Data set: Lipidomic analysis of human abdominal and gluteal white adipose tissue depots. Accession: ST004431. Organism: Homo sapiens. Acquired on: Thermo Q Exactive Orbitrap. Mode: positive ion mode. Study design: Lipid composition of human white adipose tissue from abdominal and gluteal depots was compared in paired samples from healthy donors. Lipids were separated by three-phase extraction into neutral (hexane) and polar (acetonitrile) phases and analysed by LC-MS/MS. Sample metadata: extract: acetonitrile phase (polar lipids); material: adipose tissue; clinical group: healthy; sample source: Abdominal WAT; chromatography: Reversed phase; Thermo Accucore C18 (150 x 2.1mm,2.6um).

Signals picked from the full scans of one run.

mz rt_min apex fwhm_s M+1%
291.1945 1.16 2.1e5 27 -
448.2911 1.16 1.3e5 14 -
326.2329 1.16 1.1e5 38 -
275.2010 1.16 7.5e4 45 -
316.2850 1.21 3.6e5 16 -
406.7862 1.21 2.8e5 35 -
370.2958 1.21 2.1e5 51 -
278.8939 1.21 2.1e5 278 -
384.3113 1.21 1.9e5 29 -
258.2794 1.21 1.8e5 16 -
267.2325 1.21 1.2e5 56 -
325.2376 1.21 1.2e5 35 -
447.2986 1.25 6.5e5 11 -
372.2153 1.25 6.1e5 8 -
364.2488 1.25 5.9e5 11 -
254.2483 1.25 5.3e5 11 -
321.2426 1.25 2.3e5 21 -
299.2220 1.25 2.1e5 43 -
344.2798 1.25 2.0e5 27 -
442.3523 1.25 2.0e5 13 -
263.2011 1.25 2.0e5 19 -
262.8885 1.25 1.3e5 320 -
339.2533 1.25 1.1e5 32 -
408.3329 1.25 1.1e5 16 -
284.8500 1.25 1.1e5 32 -
414.8685 1.25 9.6e4 129 -
284.2223 1.25 9.5e4 19 -
288.2538 1.29 6.1e5 13 -
286.3108 1.29 3.6e5 11 -
419.2398 1.29 3.2e5 13 -
497.3048 1.29 2.5e5 11 -
270.3161 1.29 1.4e5 16 -
305.9127 1.29 1.2e5 339 -
368.8228 1.29 1.1e5 67 -
285.1858 1.29 1.0e5 21 -
340.3581 1.29 7.2e4 27 -
769.5407 1.29 6.4e4 13 -
465.3628 1.34 4.0e5 16 -
328.2851 1.34 3.6e5 19 -
325.2009 1.34 3.2e5 16 -
